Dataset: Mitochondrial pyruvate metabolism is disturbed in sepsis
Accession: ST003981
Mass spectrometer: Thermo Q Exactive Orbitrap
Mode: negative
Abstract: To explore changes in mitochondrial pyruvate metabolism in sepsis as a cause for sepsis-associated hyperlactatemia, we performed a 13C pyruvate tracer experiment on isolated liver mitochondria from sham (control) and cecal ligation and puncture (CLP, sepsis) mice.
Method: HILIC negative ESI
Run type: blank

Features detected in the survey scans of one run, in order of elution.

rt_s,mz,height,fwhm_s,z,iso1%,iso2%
513,448.899,1.2e6,109,-,-,-
515,109.029,1.5e7,9,-,-,-
516,89.024,1.3e7,76,-,-,-
516,103.040,1.6e7,85,-,-,-
517,175.962,1.2e6,113,-,-,-
518,87.009,1.8e7,3,-,-,-
518,115.921,1.3e7,3,-,-,-
519,411.934,3.1e6,109,-,-,-
519,237.974,2.4e6,113,-,-,-
519,236.979,1.1e6,113,-,-,-
520,263.968,2.2e6,107,-,-,-
520,237.971,1.7e6,114,-,-,-
521,115.921,1.4e7,4,-,-,-
521,117.929,3.9e6,117,-,-,-
523,87.009,1.8e7,3,-,-,-
525,262.970,3.1e6,110,1,9,-
526,115.921,1.3e7,5,-,-,-
527,240.968,1.4e6,113,-,-,-
528,101.024,2.1e7,91,-,-,-
529,219.978,2.0e6,94,-,-,-
530,101.024,2.1e7,5,-,-,-
530,87.009,1.9e7,3,-,-,-
532,277.983,1.2e6,109,-,-,-
532,352.157,4.2e6,95,1,15,-
532,276.985,1.9e6,100,-,-,-
533,218.980,1.9e6,102,-,-,-
533,291.001,1.4e6,75,-,-,-
535,89.024,1.5e7,13,-,-,-
535,109.029,1.4e7,24,-,-,-
535,115.921,1.4e7,5,-,-,-
536,87.009,2.1e7,6,-,-,-
536,117.019,1.1e7,41,-,-,-
538,115.921,1.5e7,5,-,-,-
538,116.921,1.8e6,63,-,-,-
538,132.923,1.7e6,71,-,-,-
538,172.134,1.6e6,7,-,-,-
539,130.944,6.7e6,59,-,-,-
541,190.949,1.8e6,13,-,-,-
542,99.926,1.6e6,105,-,-,-
542,101.024,2.3e7,9,-,-,-
542,87.009,2.1e7,7,-,-,-
542,100.934,4.1e6,68,-,-,-
542,191.947,2.4e6,13,-,-,-
543,169.051,1.8e6,109,-,-,-
546,368.152,2.7e6,4,-,-,-
549,139.081,1.5e7,2,-,-,-
549,318.227,7.0e6,5,1,17,-
549,304.212,2.3e6,3,1,17,-
550,210.931,1.7e6,5,-,-,-
550,211.929,3.2e6,115,-,-,-
551,101.024,2.2e7,4,-,-,-
551,138.074,3.3e6,5,-,-,-
551,197.022,1.2e6,4,-,-,-
551,72.993,3.8e6,6,-,-,-
551,194.095,3.1e6,5,-,-,-
551,210.090,1.1e6,5,-,-,-
552,116.929,1.8e7,3,-,-,-
553,117.019,1.4e7,17,-,-,-
553,115.921,1.2e7,3,-,-,-
554,271.940,1.4e6,14,-,-,-
554,116.929,2.2e7,3,-,-,-
555,262.970,1.3e6,17,-,-,-
556,115.921,1.5e7,5,-,-,-
556,146.046,1.4e6,84,-,-,-
557,155.002,7.5e6,122,-,-,-
557,96.970,5.7e6,84,-,-,-
557,94.981,1.9e6,26,-,-,-
558,116.929,2.2e7,4,-,-,-
560,169.012,1.9e6,46,-,-,-
562,139.040,2.3e6,8,-,-,-
562,116.929,2.0e7,3,-,-,-
563,139.040,2.0e6,3,-,-,-
565,105.019,1.2e6,124,-,-,-
567,109.030,1.3e7,87,-,-,-
567,151.040,7.7e6,382,-,-,-
567,139.040,2.4e6,44,-,-,-
569,352.157,5.3e6,77,1,14,-
574,147.030,8.6e6,25,-,-,-
577,116.929,2.1e7,7,-,-,-
577,115.921,1.6e7,11,-,-,-
577,147.030,9.3e6,3,-,-,-
577,159.894,1.5e6,122,-,-,-
578,88.012,1.8e6,49,-,-,-
579,201.025,1.3e6,79,-,-,-
579,147.030,1.1e7,2,-,-,-
579,162.893,2.4e6,154,-,-,-
580,141.017,1.8e7,40,-,-,-
580,115.921,1.7e7,5,-,-,-
580,204.087,8.6e6,84,-,-,-
580,128.035,2.3e6,213,-,-,-
580,160.893,1.7e6,133,-,-,-
580,156.895,1.6e6,121,-,-,-
585,147.030,1.0e7,5,-,-,-
585,115.921,1.7e7,7,-,-,-
585,117.019,1.6e7,37,-,-,-
588,147.030,1.1e7,5,-,-,-
590,133.014,1.5e7,36,-,-,-
590,171.030,1.2e6,26,-,-,-
593,133.014,1.6e7,5,-,-,-
595,115.921,1.8e7,6,-,-,-
595,145.014,1.2e7,43,-,-,-
595,147.030,1.1e7,6,-,-,-
597,183.027,1.3e6,118,-,-,-
598,115.921,2.0e7,5,-,-,-
598,119.035,1.2e7,90,-,-,-
598,188.093,2.9e6,169,-,-,-
598,230.176,1.2e6,195,-,-,-
598,133.014,1.9e7,5,-,-,-
598,122.025,6.0e6,224,-,-,-
600,147.030,1.3e7,6,-,-,-
600,150.056,1.4e6,209,-,-,-
602,115.921,1.9e7,3,-,-,-
603,147.030,1.3e7,2,-,-,-
606,147.030,1.5e7,5,-,-,-
606,131.035,1.1e7,68,-,-,-
606,99.009,2.4e6,369,-,-,-
606,110.025,1.4e6,178,-,-,-
606,115.921,2.2e7,5,-,-,-
606,204.904,1.3e6,109,-,-,-
608,158.046,1.5e6,110,-,-,-
610,341.243,1.4e6,268,-,-,-
610,117.929,2.9e6,159,-,-,-
611,139.040,2.1e6,9,-,-,-
612,115.921,2.0e7,4,-,-,-
613,147.030,1.6e7,5,-,-,-
613,200.165,1.5e6,110,-,-,-
614,115.921,2.1e7,7,-,-,-
614,155.071,1.0e7,72,-,-,-
614,116.929,2.3e7,6,-,-,-
614,280.158,1.3e6,163,-,-,-
616,145.014,1.8e7,21,-,-,-
616,218.103,3.3e6,123,-,-,-
617,147.030,1.7e7,6,-,-,-
617,197.043,1.2e6,142,-,-,-
617,117.056,1.0e7,72,-,-,-
617,145.051,8.9e6,301,-,-,-
618,75.009,2.2e7,75,-,-,-
618,133.051,7.3e6,183,-,-,-
622,145.014,2.1e7,6,-,-,-
622,117.019,1.9e7,32,-,-,-
622,147.030,1.7e7,2,-,-,-
622,130.944,1.0e7,71,-,-,-
622,184.061,2.8e6,123,-,-,-
624,155.035,1.3e6,297,-,-,-
625,189.077,2.5e6,420,-,-,-
626,115.921,2.3e7,6,-,-,-
626,147.030,1.9e7,5,-,-,-
626,117.019,1.9e7,50,-,-,-
626,203.075,1.6e6,121,-,-,-
627,89.024,2.2e7,49,-,-,-
627,75.009,1.9e7,5,-,-,-
627,119.035,1.1e7,50,-,-,-
629,115.921,2.2e7,8,-,-,-
629,185.045,1.4e6,123,-,-,-
633,147.030,2.1e7,7,-,-,-
634,99.926,1.8e6,203,-,-,-
634,160.062,1.3e6,115,-,-,-
639,202.072,1.7e7,142,-,-,-
639,115.921,2.3e7,5,-,-,-
639,75.009,1.8e7,45,-,-,-
639,131.035,1.1e7,57,1,6,-
639,203.056,3.0e6,288,-,-,-
643,115.921,1.9e7,2,-,-,-
647,115.921,2.0e7,3,-,-,-
648,115.921,2.3e7,18,-,-,-
648,147.030,2.2e7,12,-,-,-
648,116.929,2.1e7,5,-,-,-
650,116.929,2.0e7,3,-,-,-
653,147.030,2.3e7,9,-,-,-
656,88.012,1.9e6,57,-,-,-
656,131.944,1.2e6,183,-,-,-
664,234.098,1.6e6,106,-,-,-
665,147.030,2.3e7,10,-,-,-
667,155.071,9.9e6,50,-,-,-
668,115.921,2.0e7,3,-,-,-
671,175.097,1.2e7,96,-,-,-
671,88.988,1.0e7,41,-,-,-
671,218.139,6.1e6,308,-,-,-
672,202.108,1.6e7,43,-,-,-
672,112.986,1.1e7,65,-,-,-
672,129.056,8.0e6,122,-,-,-
674,115.921,2.2e7,8,-,-,-
676,185.045,1.2e6,2,-,-,-
677,116.929,2.3e7,27,-,-,-
677,117.019,1.7e7,27,-,-,-
677,117.056,9.3e6,70,-,-,-
677,129.019,9.1e6,207,-,-,-
677,188.056,5.7e6,209,-,-,-
677,169.051,4.8e6,194,-,-,-
677,187.061,4.4e6,266,-,-,-
677,158.082,3.9e6,253,-,-,-
677,132.923,3.0e6,172,-,-,-
677,142.051,1.8e6,124,-,-,-
678,103.040,1.8e7,32,-,-,-
682,113.926,1.2e6,180,-,-,-
683,75.009,1.4e7,26,-,-,-
683,103.004,2.7e6,160,-,-,-
684,204.087,9.9e6,33,-,-,-
684,185.045,1.3e6,2,-,-,-
692,115.921,2.1e7,5,-,-,-
693,109.030,8.6e6,70,-,-,-
694,87.009,2.3e7,4,-,-,-
694,154.015,3.4e6,82,-,-,-
699,131.035,1.2e7,202,-,-,-
699,113.024,6.0e6,273,-,-,-
700,115.921,1.8e7,3,-,-,-
700,116.929,1.5e7,6,-,-,-
704,115.921,1.8e7,7,-,-,-
706,103.040,1.4e7,70,-,-,-
706,117.019,1.4e7,51,-,-,-
710,214.181,7.8e6,283,-,-,-
716,75.009,1.2e7,22,-,-,-
717,115.921,1.5e7,5,-,-,-
717,89.024,1.4e7,74,-,-,-
717,185.045,1.6e6,97,-,-,-
718,97.066,1.1e6,206,-,-,-
720,270.097,1.3e6,270,-,-,-
722,115.921,1.7e7,11,-,-,-
722,141.056,5.5e6,283,-,-,-
722,186.077,2.3e6,384,-,-,-
723,129.056,1.0e7,52,-,-,-
726,75.009,9.0e6,81,-,-,-
726,88.988,1.9e7,60,-,-,-
732,218.103,1.8e6,22,-,-,-
732,198.077,1.6e6,252,-,-,-
736,352.157,1.3e6,69,-,-,-
738,115.921,1.5e7,7,-,-,-
739,234.098,1.2e6,23,-,-,-
740,203.112,3.3e6,168,-,-,-
740,126.020,1.5e6,128,-,-,-
744,115.921,1.5e7,3,-,-,-
744,112.986,2.1e7,97,1,2,-
744,88.988,1.9e7,17,-,-,-
746,251.055,1.6e6,84,-,-,-
750,169.051,3.4e6,6,-,-,-
751,191.092,2.4e6,141,-,-,-
751,88.988,2.0e7,3,-,-,-
751,115.921,1.3e7,3,-,-,-
752,111.082,7.2e6,118,-,-,-
753,88.988,1.9e7,5,-,-,-
753,154.015,1.8e6,17,-,-,-
763,88.988,1.9e7,7,-,-,-
770,179.035,1.8e6,88,-,-,-
771,88.988,2.0e7,8,-,-,-
771,254.103,5.9e6,109,1,13,-
771,149.009,1.7e6,120,-,-,-
781,88.988,2.1e7,11,-,-,-
781,115.004,8.2e6,186,-,-,-
781,116.043,8.0e6,203,-,-,-
783,88.988,2.2e7,5,-,-,-
783,146.018,3.1e6,188,-,-,-
783,210.040,1.5e6,57,-,-,-
787,313.016,1.5e6,110,-,-,-
790,243.050,1.2e6,135,-,-,-
791,147.030,2.1e7,8,-,-,-
794,118.999,2.5e6,112,-,-,-
796,88.988,2.3e7,7,-,-,-
799,147.030,1.9e7,2,-,-,-
800,116.983,1.9e6,80,-,-,-
801,147.030,1.9e7,3,-,-,-
801,103.004,2.8e6,20,-,-,-
801,244.939,1.5e6,110,-,-,-
807,147.030,1.5e7,19,-,-,-
807,256.991,2.1e6,106,-,-,-
808,212.056,1.3e6,60,-,-,-
809,201.077,3.6e6,196,-,-,-
809,156.067,1.9e6,181,-,-,-
810,124.040,1.6e6,340,-,-,-
811,112.986,1.1e7,23,-,-,-
814,111.082,1.5e7,56,-,-,-
814,173.082,1.2e7,470,-,-,-
814,143.035,1.2e7,63,-,-,-
814,96.960,1.0e7,103,-,-,-
814,169.051,3.1e6,64,-,-,-
814,177.040,3.1e6,142,-,-,-
814,166.996,1.9e6,141,-,-,-
820,117.019,1.2e7,11,1,5,-
822,188.913,1.5e6,64,-,-,-
823,117.019,1.1e7,12,-,-,-
824,169.051,2.7e6,7,-,-,-
829,141.019,1.0e7,103,1,6,-
829,185.009,6.8e6,54,-,-,-
831,169.051,2.5e6,7,-,-,-
831,250.108,3.0e6,150,-,-,-
832,205.035,4.0e6,109,-,-,-
833,224.056,1.5e7,45,-,-,-
833,140.035,1.9e6,69,-,-,-
835,225.059,1.6e6,44,-,-,-
837,272.113,4.8e6,88,-,-,-
842,88.988,2.1e7,17,-,-,-
844,167.035,2.0e6,68,-,-,-
846,147.030,2.1e7,6,1,6,-
846,146.090,2.3e6,214,-,-,-
849,147.030,2.0e7,9,-,-,-
849,169.051,2.6e6,10,-,-,-
852,169.051,2.5e6,2,-,-,-
854,358.112,2.4e6,29,-,-,-
855,169.051,2.7e6,4,-,-,-
855,182.988,1.7e6,97,-,-,-
855,165.019,1.2e6,57,-,-,-
858,129.092,1.4e6,206,-,-,-
858,200.093,6.1e6,145,-,-,-
859,226.072,3.2e6,6,-,-,-
860,188.056,2.7e6,16,-,-,-
860,169.051,3.0e6,34,-,-,-
860,219.051,1.5e6,100,-,-,-
860,239.079,1.2e6,10,-,-,-
861,125.061,8.3e6,117,1,8,-
861,228.124,6.0e6,85,-,-,-
863,99.045,3.2e6,155,-,-,-
864,127.077,5.6e6,201,-,-,-
864,136.077,1.5e6,78,-,-,-
866,211.061,1.2e6,12,-,-,-
870,143.035,1.7e7,88,-,-,-
873,239.079,1.2e6,11,-,-,-
878,368.043,1.1e6,47,-,-,-
878,154.087,5.0e6,169,-,-,-
880,96.960,4.2e6,21,-,-,-
881,269.122,1.1e7,56,-,-,-
884,131.071,8.0e6,220,-,-,-
884,99.082,2.2e6,100,-,-,-
884,211.061,1.2e6,176,-,-,-
885,213.077,2.8e6,116,-,-,-
885,226.072,1.4e7,35,-,-,-
888,227.075,1.6e6,40,-,-,-
891,173.101,1.3e6,156,-,-,-
894,169.051,2.1e6,44,-,-,-
897,172.098,1.4e7,246,-,-,-
897,210.077,1.2e6,137,-,-,-
899,156.075,6.1e6,110,-,-,-
902,115.921,1.1e7,130,-,-,-
905,139.077,1.9e6,199,-,-,-
906,112.085,2.0e6,115,-,-,-
909,176.101,2.7e6,241,-,-,-
909,288.108,1.2e6,108,-,-,-
909,258.134,6.8e6,100,-,-,-
909,384.238,1.4e6,94,1,25,-
919,270.134,1.2e7,70,1,15,-
921,129.019,8.1e6,64,-,-,-
921,113.024,3.6e6,46,-,-,-
921,300.108,1.9e6,52,1,17,-
921,386.253,1.3e6,89,-,-,-
921,173.009,2.3e7,57,1,7,-
924,358.222,1.4e6,129,-,-,-
925,284.113,3.7e6,89,-,-,-
925,354.190,1.5e6,68,-,-,-
932,145.070,1.7e6,107,-,-,-
937,97.030,4.4e6,59,-,-,-
940,171.086,3.5e6,74,1,7,-
941,116.072,1.2e6,113,-,-,-
941,126.092,1.1e6,90,-,-,-
945,212.075,1.8e7,227,-,-,-
947,111.009,5.2e6,123,-,-,-
950,195.066,4.5e6,2,-,-,-
951,143.108,9.1e6,125,-,-,-
952,195.066,4.5e6,5,-,-,-
952,101.061,2.2e6,186,-,-,-
952,222.077,1.3e6,53,-,-,-
959,195.066,4.8e6,17,-,-,-
959,113.024,3.1e6,10,-,-,-
963,212.075,1.8e7,77,-,-,-
965,113.024,3.0e6,5,-,-,-
967,242.067,1.2e6,43,-,-,-
971,356.206,1.6e6,139,-,-,-
973,113.024,3.2e6,5,-,-,-
973,291.108,1.2e6,242,-,-,-
982,113.024,3.1e6,5,-,-,-
983,189.040,1.5e6,45,-,-,-
983,145.051,5.1e6,60,1,7,-
983,113.025,3.1e6,9,-,-,-
983,209.082,1.2e6,92,-,-,-
984,195.066,4.6e6,315,-,-,-
988,128.108,1.8e6,179,-,-,-
990,286.129,3.9e6,92,-,-,-
990,282.097,3.2e6,56,-,-,-
990,236.092,2.6e6,77,-,-,-
991,157.051,9.3e6,84,-,-,-
991,143.071,8.3e6,411,-,-,-
991,113.061,3.7e6,102,-,-,-
991,243.123,1.9e6,76,-,-,-
994,169.051,1.2e6,79,-,-,-
995,113.024,3.3e6,3,-,-,-
1008,155.002,2.6e6,6,-,-,-
1009,168.038,1.4e6,40,-,-,-
1013,167.035,1.5e7,41,-,-,-
1014,238.072,2.1e6,46,-,-,-
1015,165.019,6.1e6,43,1,9,-
1025,115.921,1.3e7,77,-,-,-
1025,169.087,5.3e6,278,-,-,-
1028,143.108,1.1e7,77,-,-,-
1031,143.108,1.1e7,31,-,-,-
1031,167.035,1.1e7,31,-,-,-
1031,155.071,8.6e6,313,-,-,-
1036,184.061,3.6e6,68,1,9,-
1041,115.921,1.4e7,14,-,-,-
1043,228.087,1.9e6,119,-,-,-
1043,129.092,1.6e6,95,-,-,-
1045,155.002,3.0e6,253,-,-,-
1048,115.921,1.4e7,11,-,-,-
1048,212.093,3.1e6,158,-,-,-
